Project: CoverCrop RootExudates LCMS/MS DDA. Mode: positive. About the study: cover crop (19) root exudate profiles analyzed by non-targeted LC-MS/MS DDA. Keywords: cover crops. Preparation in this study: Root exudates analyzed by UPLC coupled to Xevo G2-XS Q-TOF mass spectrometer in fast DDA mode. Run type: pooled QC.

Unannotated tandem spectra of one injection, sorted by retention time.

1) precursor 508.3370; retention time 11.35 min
# ProductMz|rel. int.
196.094|100.0
359.303|76.0
422.073|70.4
403.158|49.3
214.150|47.9
299.274|47.9
189.004|43.6
341.084|43.6
156.094|39.4
412.244|39.4
437.456|39.4
281.145|38.0
406.291|38.0
196.142|36.6
109.098|35.2
228.213|35.2
426.824|35.2
149.063|33.8
451.355|33.8
269.108|31.0
283.081|29.6
293.199|29.6
347.259|29.6
109.034|28.2
123.076|28.2
165.085|28.2
196.133|28.2
306.126|28.2

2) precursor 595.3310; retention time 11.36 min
# ProductMz|rel. int.
595.339|100.0
463.306|28.3
339.115|12.6
578.542|12.2
573.884|12.0
463.319|11.3
449.300|8.7
167.124|7.5
559.095|6.9
339.101|6.7
387.344|6.4
493.353|5.3
509.860|5.1
580.351|5.1
356.069|4.7
295.199|4.6
477.334|4.6
481.296|4.6
296.284|4.4
423.284|4.4
449.282|4.2
299.801|4.0
328.215|4.0
227.200|3.8
405.792|3.8
419.363|3.8
456.356|3.8
98.109|3.6

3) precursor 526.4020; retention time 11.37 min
# ProductMz|rel. int.
133.086|100.0
509.801|60.7
327.205|52.8
243.158|45.0
413.203|42.7
385.189|41.6
339.172|37.1
167.027|32.6
440.269|32.6
524.293|31.5
396.078|30.3
147.106|29.2
373.224|29.2
89.062|28.1
486.272|28.1
375.193|25.8
269.254|24.7
312.318|24.7
317.126|24.7
445.275|24.7
469.264|24.7
155.086|23.6
470.277|23.6
234.929|22.5
238.175|22.5
256.257|22.5
487.342|22.5

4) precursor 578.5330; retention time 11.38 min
# ProductMz|rel. int.
224.238|100.0
210.218|58.4
225.243|56.4
408.385|51.7
478.472|45.7
409.385|44.3
504.309|40.3
238.253|37.6
224.246|33.4
533.366|24.8
211.236|23.5
210.233|22.2
497.938|22.2
506.489|22.2
298.148|20.1
561.370|18.1
140.143|17.5
399.208|17.5
408.244|17.5
567.064|17.5
414.175|16.8
555.337|16.1
422.405|15.5
408.403|14.8
112.109|14.1
211.215|14.1
464.074|14.1
479.360|14.1

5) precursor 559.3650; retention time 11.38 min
# ProductMz|rel. int.
259.169|100.0
439.145|93.5
541.329|73.9
305.940|71.7
285.249|67.4
529.402|63.0
123.121|60.9
539.346|60.9
175.131|58.7
478.232|56.5
476.263|54.3
459.130|52.2
542.451|52.2
360.789|50.0
532.295|50.0
193.126|47.8
445.312|45.7
497.371|45.7
516.405|45.7
191.107|43.5
361.005|43.5
117.096|41.3
203.163|41.3
248.128|39.1
418.208|39.1
419.252|39.1

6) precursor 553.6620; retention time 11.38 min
# ProductMz|rel. int.
309.283|100.0
394.924|47.7
383.179|43.2
382.240|42.1
482.326|39.9
238.266|36.6
327.118|36.6
521.401|32.2
513.246|31.0
380.822|27.7
103.046|26.6
321.204|26.6
351.345|26.6
476.377|26.6
526.266|26.6
144.137|25.5
322.341|25.5
491.310|25.5
494.250|25.5
409.341|24.4
518.368|24.4
439.337|23.3
281.245|22.2
335.158|22.2
476.330|22.2
500.859|22.2
535.485|22.2
180.099|21.1

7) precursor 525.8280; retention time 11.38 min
# ProductMz|rel. int.
327.206|100.0
133.090|37.5
89.059|33.8
297.292|32.4
256.272|29.8
171.033|28.7
133.082|27.9
253.253|27.2
485.313|26.5
486.369|23.5
77.046|21.3
422.805|21.3
450.434|20.6
241.213|19.9
479.292|19.9
496.332|19.9
294.184|19.1
463.739|19.1
157.124|18.4
128.072|17.6
173.091|17.6
274.282|17.6
425.216|17.6
463.348|17.6
479.392|17.6
256.260|16.9
477.957|16.9
451.924|16.2

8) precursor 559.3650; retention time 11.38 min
# ProductMz|rel. int.
160.153|100.0
242.103|88.0
514.295|67.5
112.117|62.6
135.116|49.4
256.256|45.8
410.413|45.8
326.229|42.2
389.168|39.7
117.093|36.1
152.109|34.9
462.987|34.9
498.816|34.9
232.117|32.5
271.963|32.5
519.200|32.5
301.073|31.3
234.137|28.9
302.966|28.9
341.789|28.9
490.122|28.9
147.000|27.7
278.105|26.5
443.291|26.5
293.160|25.3
213.107|25.3
228.156|25.3
250.956|25.3

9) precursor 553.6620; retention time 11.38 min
# ProductMz|rel. int.
523.351|100.0
252.998|93.0
536.514|83.8
338.204|76.7
518.370|69.8
225.246|62.8
513.358|62.8
112.077|60.5
297.291|58.1
491.329|58.1
519.330|58.1
145.048|55.8
221.151|55.8
387.170|55.8
393.280|53.5
514.136|53.5
217.044|51.2
435.289|51.2
244.221|48.9
175.092|46.5
182.192|46.5
207.122|46.5
326.798|46.5
358.218|46.5
391.151|46.5
439.756|46.5
512.261|46.5
513.344|44.2

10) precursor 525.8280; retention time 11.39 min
# ProductMz|rel. int.
256.258|100.0
486.359|78.4
177.119|61.1
486.044|60.4
297.278|59.5
327.199|57.2
133.081|52.3
117.088|46.9
123.121|45.9
152.108|44.2
89.059|41.5
327.211|40.6
239.141|40.5
257.218|34.2
432.791|34.2
134.088|32.4
429.364|29.7
485.302|27.0
88.076|25.2
284.297|25.2
507.422|25.2
513.743|25.2
201.127|24.3
284.075|24.3
327.237|24.3
485.317|23.4
445.807|22.5
125.097|21.6

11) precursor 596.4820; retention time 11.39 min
# ProductMz|rel. int.
369.351|100.0
228.161|84.3
370.359|50.8
369.368|34.9
229.174|33.2
391.054|32.4
81.078|27.6
109.110|15.4
121.108|15.4
135.123|13.4
400.116|13.0
216.144|12.6
575.026|12.2
193.200|11.9
89.059|11.5
109.101|11.5
176.156|11.5
244.083|11.1
524.420|11.1
285.277|10.7
525.338|10.7
464.105|10.3
484.818|10.3
135.114|9.9
579.533|9.9
189.056|9.5
229.192|9.5
287.277|9.5

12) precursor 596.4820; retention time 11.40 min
# ProductMz|rel. int.
369.356|100.0
370.361|72.1
228.157|70.7
369.341|55.7
147.123|37.8
369.369|34.8
287.273|23.6
385.180|18.4
133.084|14.9
259.244|14.2
315.050|14.2
587.420|13.5
193.196|12.5
461.286|12.5
228.190|11.8
217.194|11.4
260.262|11.4
487.770|11.4
509.866|10.7
538.317|10.7
97.098|10.4
135.117|10.4
235.244|10.4
203.181|10.0
479.746|10.0
171.175|9.7
216.191|9.7
330.316|9.7

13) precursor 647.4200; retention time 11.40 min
# ProductMz|rel. int.
613.890|100.0
632.371|57.3
166.098|54.7
587.409|49.3
608.380|46.6
391.058|45.3
514.725|44.0
548.356|41.3
629.255|38.7
524.847|36.0
629.442|36.0
614.868|34.7
630.619|32.0
635.185|32.0
583.387|30.7
420.267|29.3
570.876|29.3
372.252|28.0
429.301|28.0
619.056|26.7
238.261|25.3
630.566|25.3
184.068|24.0
314.749|24.0
318.159|24.0
491.279|24.0
537.883|24.0
585.341|24.0

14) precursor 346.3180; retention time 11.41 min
# ProductMz|rel. int.
346.313|100.0
244.080|74.5
175.063|49.6
189.079|42.0
191.070|39.6
232.207|39.6
284.300|39.6
107.089|36.0
217.103|33.6
231.117|31.2
203.065|30.0
302.183|28.8
135.127|27.6
263.178|27.6
137.061|26.4
227.104|24.0
273.159|24.0
315.199|24.0
122.070|21.6
163.149|21.6
190.133|21.6
250.216|21.6
259.154|21.6
306.277|21.6
175.056|18.9

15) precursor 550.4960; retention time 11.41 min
# ProductMz|rel. int.
264.931|100.0
166.092|69.4
532.469|64.5
407.693|62.9
468.451|59.7
191.993|54.9
235.169|54.9
368.240|53.3
335.216|51.7
454.177|48.4
468.198|48.4
71.881|45.2
183.112|45.2
193.086|45.2
379.099|45.2
86.104|42.0
222.195|42.0
227.129|42.0
533.113|42.0
57.031|40.3
162.130|40.3
517.849|40.3
314.276|38.7
407.269|38.7
509.328|38.7
531.967|38.7
360.083|37.1
165.054|35.5

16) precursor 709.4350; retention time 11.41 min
# ProductMz|rel. int.
585.173|100.0
680.429|50.0
666.587|43.0
622.386|40.4
428.354|29.8
646.443|28.9
692.182|28.9
554.490|27.3
553.498|27.2
595.337|25.4
552.476|24.6
485.218|21.0
506.297|21.0
120.061|20.2
707.299|20.2
554.472|19.3
591.409|19.3
609.693|19.3
650.915|19.3
617.455|18.4
405.309|17.5
673.537|17.5
692.507|17.5
239.010|16.7
383.943|16.7
396.089|16.7
401.949|16.7
660.391|16.7

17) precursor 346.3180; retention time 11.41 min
# ProductMz|rel. int.
203.182|100.0
210.131|100.0
346.314|76.4
179.110|74.6
233.224|74.6
217.081|47.8
305.270|46.3
120.058|44.8
178.991|38.8
289.140|38.8
175.052|37.3
181.132|35.8
133.931|32.8
135.082|32.8
221.001|32.8
231.115|32.8
95.084|31.3
306.282|31.3
83.084|29.8
148.111|29.8
189.065|29.8
258.067|29.8
318.278|29.8
90.974|28.3
109.098|28.3
179.967|28.3
287.182|28.3
209.065|26.9

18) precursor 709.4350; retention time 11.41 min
# ProductMz|rel. int.
709.436|100.0
553.463|18.7
581.474|14.5
511.224|12.0
495.301|9.9
524.443|9.9
554.463|9.2
280.182|8.8
651.426|8.5
668.326|8.5
123.113|7.4
596.656|7.4
598.810|7.4
562.595|7.1
564.403|7.1
671.415|7.1
346.341|6.7
635.781|6.7
647.467|6.7
150.051|6.3
457.295|6.3
478.926|6.3
527.385|6.3
534.973|6.3
548.702|6.3
662.486|6.3

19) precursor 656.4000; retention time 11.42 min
# ProductMz|rel. int.
184.074|100.0
133.086|22.7
574.687|21.1
575.257|16.8
302.843|13.7
493.390|11.7
486.833|10.9
577.790|10.9
97.070|9.4
239.150|9.4
415.259|9.4
597.235|9.4
264.212|9.0
337.134|9.0
437.260|9.0
589.428|9.0
331.848|8.6
623.293|8.6
241.134|8.2
616.316|8.2
85.102|7.8
131.069|7.8
458.080|7.8
582.379|7.8
598.886|7.8
612.447|7.8
210.112|7.4
362.237|7.4

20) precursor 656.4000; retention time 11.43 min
# ProductMz|rel. int.
184.082|100.0
184.071|96.0
384.988|48.5
326.174|46.6
509.357|41.8
434.139|36.1
195.136|31.4
414.212|31.4
193.149|28.5
567.490|27.6
639.395|27.6
89.056|26.6
638.827|26.6
570.365|25.7
618.310|24.7
522.281|23.8
565.809|23.8
255.788|22.8
598.313|21.9
118.976|20.0
415.244|20.0
610.388|20.0
134.091|19.0
181.126|19.0
185.090|19.0
583.246|19.0
347.237|18.1
403.185|18.1

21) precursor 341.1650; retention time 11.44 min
# ProductMz|rel. int.
301.081|100.0
324.191|52.6
253.105|38.2
225.078|27.9
254.113|25.3
324.206|22.7
240.091|20.6
226.087|18.0
120.053|17.6
183.129|17.6
197.052|17.6
301.181|17.2
138.144|16.7
226.076|15.9
325.187|14.6
211.067|13.7
107.090|12.4
213.084|10.7
111.046|9.0
193.085|9.0
227.088|9.0
167.077|8.6
175.114|8.6
225.992|8.1
273.102|8.1
268.132|7.7
301.029|7.7
310.108|7.7

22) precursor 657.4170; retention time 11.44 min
# ProductMz|rel. int.
657.410|100.0
184.073|49.1
133.089|27.1
345.169|22.1
173.117|21.8
129.085|13.8
509.357|13.2
321.236|12.9
584.394|11.7
481.314|10.4
559.335|10.1
133.096|10.0
219.174|9.8
352.924|8.6
527.307|8.3
643.026|8.3
185.082|8.0
505.308|8.0
598.416|8.0
285.238|7.7
235.074|7.4
479.789|7.4
554.396|7.4
622.563|7.4
307.205|7.1
438.243|7.1
89.063|6.8
293.146|6.8

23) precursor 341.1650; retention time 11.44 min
# ProductMz|rel. int.
225.074|100.0
301.084|70.1
254.113|63.0
324.185|56.6
324.199|50.6
211.057|47.1
212.064|43.5
301.068|42.6
239.091|37.0
121.105|31.2
325.192|26.8
227.099|23.9
71.087|21.7
283.058|20.3
81.072|18.8
226.082|18.8
261.190|18.8
95.085|18.2
151.038|17.4
163.144|17.4
186.063|17.4
95.092|16.7
295.148|16.7
130.085|15.2
267.113|15.2
86.095|14.5
240.098|14.5
272.121|14.5

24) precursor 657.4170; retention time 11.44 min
# ProductMz|rel. int.
184.072|100.0
184.082|100.0
133.088|79.6
413.316|79.6
505.337|74.1
175.134|72.2
111.118|61.1
376.958|61.1
613.260|61.1
624.668|59.3
317.962|53.7
493.230|53.7
536.793|51.9
613.347|51.9
636.430|51.9
232.052|50.0
117.088|46.3
584.404|46.3
622.410|46.3
288.132|44.4
544.250|44.4
516.479|40.8
537.507|40.8
265.113|38.9
445.148|38.9
159.077|37.1
185.074|37.1
236.110|37.1

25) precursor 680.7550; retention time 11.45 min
# ProductMz|rel. int.
680.756|100.0
661.088|27.2
482.225|15.8
520.105|14.5
623.327|14.5
132.081|14.0
207.041|12.7
451.012|12.7
623.477|12.3
463.354|11.0
600.000|11.0
297.257|10.5
645.452|10.5
526.738|10.1
375.161|9.2
158.969|8.8
403.317|8.8
637.237|8.8
664.393|8.8
141.054|8.3
159.138|8.3
223.872|8.3
232.176|8.3
410.274|8.3
622.750|8.3
327.081|7.9
359.023|7.9
446.745|7.9

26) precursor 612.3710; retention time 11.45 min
# ProductMz|rel. int.
612.364|100.0
527.156|92.6
466.335|71.4
396.290|56.2
550.196|54.6
437.147|51.6
231.098|50.1
177.167|48.6
567.289|48.6
439.271|47.1
249.139|45.5
466.147|45.5
480.360|44.0
229.934|41.0
402.492|39.5
571.650|38.0
607.443|38.0
208.148|36.4
85.101|34.9
451.749|34.9
562.347|34.9
328.005|33.4
334.710|33.4
472.787|33.4
571.238|33.4
133.087|31.9
571.388|31.9
395.280|30.4

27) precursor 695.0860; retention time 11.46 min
# ProductMz|rel. int.
686.049|100.0
407.145|65.7
619.292|50.8
249.178|49.3
608.374|49.3
650.265|47.8
548.352|44.8
118.972|38.8
313.691|38.8
644.708|38.8
631.404|37.3
436.227|35.8
637.357|35.8
678.140|35.8
206.136|34.3
507.709|34.3
520.377|34.3
678.910|34.3
661.401|32.8
408.928|31.3
651.848|31.3
164.117|29.9
311.296|29.9
321.133|29.9
397.988|29.9
569.727|29.9
603.842|29.9
613.135|29.9

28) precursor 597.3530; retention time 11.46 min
# ProductMz|rel. int.
228.160|100.0
159.122|96.2
416.915|90.4
441.348|84.6
524.857|76.9
133.102|75.0
540.408|75.0
483.840|67.3
203.163|59.6
250.083|59.6
166.177|57.7
539.415|55.8
131.069|53.8
385.227|51.9
433.216|51.9
450.296|51.9
566.864|51.9
116.085|50.0
580.556|48.1
181.093|46.2
196.127|46.2
229.145|46.2
451.247|46.2
484.792|46.2
587.208|46.2
369.253|44.2
389.358|44.2
117.047|42.3

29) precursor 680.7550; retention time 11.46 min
# ProductMz|rel. int.
665.400|100.0
680.747|91.6
614.433|33.6
211.095|30.3
186.123|29.5
650.444|27.9
622.322|22.9
601.406|22.1
117.090|21.3
367.217|21.3
519.776|21.3
440.010|20.5
127.072|19.7
617.376|19.7
645.985|19.7
622.510|18.8
663.179|18.0
345.204|17.2
385.275|17.2
415.119|17.2
521.766|17.2
619.351|17.2
111.045|16.4
598.951|16.4
331.170|15.6
613.381|15.6
467.417|14.7
543.500|14.7

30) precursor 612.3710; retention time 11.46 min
# ProductMz|rel. int.
164.121|100.0
531.232|93.2
237.160|84.7
205.098|76.3
471.351|73.1
256.824|67.8
584.390|67.8
532.133|66.1
177.107|64.4
336.247|64.4
210.152|62.8
541.245|62.7
235.088|50.8
277.296|47.5
188.113|45.8
442.945|45.8
523.239|44.0
591.659|42.4
340.741|40.7
519.702|40.7
529.952|40.7
148.066|39.0
567.331|39.0
604.107|37.3
283.258|35.6
520.405|35.6

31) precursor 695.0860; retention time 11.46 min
# ProductMz|rel. int.
325.289|100.0
250.162|84.1
177.115|75.0
642.226|75.0
328.973|56.8
512.384|56.8
650.380|54.6
678.445|54.6
103.082|52.3
597.477|50.0
294.878|47.7
386.855|45.5
397.813|45.5
545.506|45.5
588.496|45.5
637.130|45.5
145.059|43.2
166.154|43.2
374.243|43.2
575.494|43.2
157.101|40.9
305.118|40.9
437.211|40.9
519.312|40.9
539.662|40.9
539.849|40.9
612.325|40.9
665.945|40.9

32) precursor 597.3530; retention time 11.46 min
# ProductMz|rel. int.
597.357|100.0
369.369|88.6
311.306|64.6
525.854|43.3
519.333|39.5
150.141|36.6
292.192|31.8
79.057|30.8
513.143|30.8
580.277|30.8
107.085|27.9
207.048|27.9
557.385|26.0
255.228|25.8
165.165|25.0
415.022|24.1
311.296|23.1
580.341|23.1
414.195|22.1
75.043|21.2
408.760|21.2
431.276|21.2
133.079|20.2
269.117|20.2
283.051|20.2
437.237|20.2
483.268|20.2
133.090|19.3

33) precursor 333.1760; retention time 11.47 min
# ProductMz|rel. int.
158.101|100.0
293.106|97.0
152.111|87.9
234.828|75.8
252.098|75.8
247.014|69.7
93.973|60.6
288.281|60.6
109.099|54.6
137.053|54.6
216.869|54.6
231.110|54.6
247.055|54.6
252.064|54.6
289.143|54.6
292.171|54.6
293.210|54.6

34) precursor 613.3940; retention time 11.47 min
# ProductMz|rel. int.
315.141|100.0
529.370|78.4
186.135|76.2
195.129|66.0
459.303|53.6
293.069|30.9
299.092|27.9
487.218|26.8
348.239|25.8
465.327|25.8
303.194|24.7
391.216|24.7
439.306|24.7
473.310|24.7
266.923|23.7
186.126|23.4
259.179|22.7
537.244|22.7
357.148|21.7
417.236|21.7
103.073|20.6
117.096|20.6
159.137|20.6
205.122|20.6
320.820|20.6
432.221|20.6
467.328|20.6
470.942|20.6

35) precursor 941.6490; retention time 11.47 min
# ProductMz|rel. int.
941.641|100.0
891.604|2.9
789.174|2.2
829.645|2.2
568.238|2.0
570.335|2.0
923.878|2.0
754.200|1.9
897.076|1.6
714.329|1.6
148.951|1.5
473.271|1.4
607.283|1.4
613.382|1.4
791.119|1.4
852.343|1.4
932.372|1.4

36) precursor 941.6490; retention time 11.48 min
# ProductMz|rel. int.
941.644|100.0
873.706|4.6
644.723|3.4
64.980|3.3
766.042|3.0
933.506|2.8
604.236|2.4
862.474|2.3
923.017|2.3
936.838|2.3
513.458|2.2
694.083|2.2
860.949|2.2
511.149|1.9
787.618|1.9
821.974|1.9
680.289|1.8
459.211|1.7
816.463|1.7
919.878|1.7
354.915|1.7
742.502|1.7

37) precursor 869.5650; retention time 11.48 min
# ProductMz|rel. int.
869.571|100.0
145.126|6.2
734.692|6.1
542.486|4.9
637.723|4.4
659.892|4.0
773.386|3.1
652.850|3.0
813.071|2.8
798.357|2.6
567.231|2.4
830.557|2.4
497.372|2.2
592.319|2.2
411.068|2.0
647.121|2.0
671.139|2.0
728.689|2.0
367.235|1.9
707.143|1.9
733.168|1.9
811.577|1.9
453.201|1.8
556.069|1.8

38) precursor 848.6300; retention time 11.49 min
# ProductMz|rel. int.
848.630|100.0
831.604|28.9
329.312|22.0
832.610|15.7
435.372|11.0
285.296|9.1
584.337|6.3
761.877|6.3
353.228|6.1
71.085|5.8
156.054|5.8
133.090|5.4
117.091|5.2
381.250|5.2
660.249|5.1
425.303|4.9
283.257|4.5
134.097|4.4
397.228|4.4
177.109|4.2
429.267|4.2
611.713|4.2
743.558|4.2
175.100|4.0
548.983|4.0
758.282|4.0
688.421|3.8
89.058|3.7

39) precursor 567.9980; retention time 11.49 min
# ProductMz|rel. int.
568.004|100.0
522.185|32.5
517.849|31.3
220.095|19.3
149.029|18.7
557.636|18.1
358.750|16.3
424.026|16.3
244.172|15.1
525.855|14.5
344.214|13.3
450.238|13.3
341.214|12.7
403.263|12.7
507.210|12.7
533.370|12.7
117.088|12.1
64.977|11.4
373.227|11.4
439.243|11.4
445.236|11.4
523.987|11.4
395.097|10.8
549.334|10.8

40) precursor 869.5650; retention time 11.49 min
# ProductMz|rel. int.
869.564|100.0
144.082|5.4
852.544|3.8
772.487|3.6
852.514|3.3
497.315|3.2
497.390|3.0
175.047|2.9
644.811|2.9
746.395|2.8
293.154|2.6
508.708|2.6
754.232|2.6
525.702|2.4
828.998|2.4
567.152|2.3
636.121|2.3
685.761|2.3
395.245|2.2
700.326|2.2
232.098|2.1
450.322|2.1
600.883|2.1
680.078|2.1
765.147|2.1
768.497|2.1
804.125|2.1
823.536|2.1

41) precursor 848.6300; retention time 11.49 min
# ProductMz|rel. int.
848.641|100.0
831.610|16.3
832.586|13.0
133.087|10.7
285.283|8.9
219.123|7.8
309.195|6.5
221.148|5.9
758.374|5.8
329.302|5.7
641.401|4.6
127.148|4.4
193.139|4.4
749.125|4.4
221.138|4.2
599.460|4.2
133.079|4.2
526.836|4.0
635.377|4.0
688.933|4.0
117.095|3.6
161.120|3.5
656.952|3.4
267.171|3.2
285.270|3.2
512.211|3.2
537.813|3.2
594.477|3.2

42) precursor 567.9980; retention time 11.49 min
# ProductMz|rel. int.
89.070|100.0
507.781|95.5
518.337|76.1
314.294|61.2
403.411|52.2
243.105|49.3
312.258|49.3
443.309|49.3
219.106|41.8
223.137|40.3
121.107|38.8
124.075|38.8
332.036|35.8
186.123|34.3
519.835|34.3
108.083|32.8
147.120|32.8
463.351|32.8
137.020|31.3
69.064|29.8
193.118|29.8
221.171|29.8
478.015|29.8
533.319|29.8
253.117|28.4
277.226|28.4
379.785|28.4
408.399|28.4

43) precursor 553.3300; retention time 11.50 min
# ProductMz|rel. int.
507.373|100.0
525.352|100.0
83.077|89.2
433.901|86.5
508.343|75.7
392.823|67.6
133.084|64.9
283.107|64.9
373.241|64.9
491.318|64.9
547.453|64.9
255.090|59.5
282.271|59.5
525.857|59.5
536.496|59.5
237.167|54.0
411.382|54.0
420.854|54.0
422.267|54.0
492.228|54.0
493.469|54.0
513.290|54.0
121.103|51.4
449.165|51.4
495.315|51.4
137.064|48.7
341.013|48.7
368.348|48.7

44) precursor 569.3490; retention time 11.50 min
# ProductMz|rel. int.
496.337|100.0
273.040|53.3
511.275|53.3
529.274|47.5
213.009|37.5
385.074|37.5
533.391|36.7
394.999|32.5
186.124|30.8
109.075|29.2
432.153|29.2
479.380|28.3
552.484|25.0
186.093|22.5
352.060|22.5
510.334|22.5
82.072|20.8
511.207|20.8
89.065|20.0
239.122|20.0
488.176|20.0
542.290|20.0
368.266|19.2
523.331|19.2
528.323|19.2
141.066|18.3
436.008|18.3
87.051|17.5

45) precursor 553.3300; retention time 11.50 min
# ProductMz|rel. int.
517.321|100.0
525.350|57.4
404.267|41.0
339.316|39.6
376.411|33.6
142.165|28.4
517.970|24.6
411.416|23.9
535.302|23.1
536.285|22.4
493.471|21.7
349.235|20.1
133.092|18.7
245.968|18.7
368.351|18.7
513.325|17.9
542.070|17.9
101.098|17.2
417.307|17.2
465.277|17.2
381.189|16.4
418.977|16.4
451.302|16.4
513.280|16.4
177.104|15.7
225.072|15.7
448.328|15.7
535.420|15.7

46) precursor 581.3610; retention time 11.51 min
# ProductMz|rel. int.
127.156|100.0
214.132|98.1
232.110|80.7
507.320|78.9
388.198|73.1
352.958|71.1
439.306|71.1
117.056|65.4
491.227|65.4
335.995|63.4
487.817|63.4
162.133|57.7
178.884|57.7
436.832|57.7
503.320|57.7
521.519|57.7
564.486|57.7
217.174|55.8
152.113|51.9
229.127|51.9
359.425|51.9
406.247|50.0
520.427|50.0
497.327|48.1
99.042|46.1
200.136|44.2
179.121|40.4
199.028|40.4

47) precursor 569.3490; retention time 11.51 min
# ProductMz|rel. int.
496.335|100.0
435.271|60.6
496.839|58.7
288.101|45.6
177.113|44.7
529.269|37.3
132.987|32.6
552.309|32.6
529.304|31.7
71.087|29.8
437.054|28.0
526.852|28.0
210.155|26.1
264.227|26.1
491.561|26.1
496.350|25.1
481.438|23.3
521.352|23.3
265.875|22.4
273.022|22.4
273.036|22.4
455.232|22.4
496.315|22.4
530.284|22.4
155.073|21.4
229.065|21.4
251.145|21.4
349.934|20.5

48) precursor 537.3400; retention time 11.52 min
# ProductMz|rel. int.
359.794|100.0
370.769|98.2
537.336|95.4
313.271|89.5
511.711|72.0
463.760|66.7
292.139|63.1
251.196|56.1
456.223|56.1
456.842|56.1
316.112|50.9
335.214|50.9
298.278|49.1
334.274|49.1
505.344|49.1
353.186|45.6
382.369|45.6
389.250|43.9
497.277|43.9
469.245|42.1
145.099|40.4
239.019|40.4
497.234|40.4
161.121|38.6
291.219|38.6
349.231|38.6
239.197|36.8
467.061|36.8

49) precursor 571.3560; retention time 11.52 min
# ProductMz|rel. int.
571.353|100.0
498.854|55.1
293.051|29.0
467.330|26.9
89.069|26.1
531.283|25.4
182.123|22.6
146.042|21.2
159.138|21.2
291.036|21.2
326.977|20.5
275.161|19.1
318.149|18.4
373.240|18.4
540.256|18.4
133.084|17.7
560.755|17.7
217.006|17.0
542.823|17.0
463.919|16.2
513.260|16.2

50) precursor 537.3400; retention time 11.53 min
# ProductMz|rel. int.
537.342|100.0
455.430|66.9
479.308|60.8
281.941|58.7
413.805|48.3
196.134|43.0
399.874|43.0
440.284|41.9
308.281|35.6
163.104|34.6
435.285|31.5
117.088|30.4
293.118|30.4
313.194|29.4
265.073|26.2
318.809|26.2
241.072|25.2
266.190|25.2
465.315|25.2
185.051|23.1
189.055|23.1
307.265|23.1
335.226|22.0

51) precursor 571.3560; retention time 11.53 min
# ProductMz|rel. int.
550.298|100.0
513.260|91.3
257.134|72.5
302.114|71.2
490.448|60.0
461.275|51.2
117.058|41.3
201.139|41.3
340.198|37.5
534.313|35.0
245.025|33.7
431.161|33.7
457.338|33.7
471.274|33.7
82.036|32.5
399.163|30.0
489.355|28.8
535.377|28.8
130.039|27.5
196.097|26.2
210.152|26.2
255.215|26.2
435.177|26.2
480.392|26.2
526.390|26.2
548.355|26.2
173.020|25.0
335.157|25.0
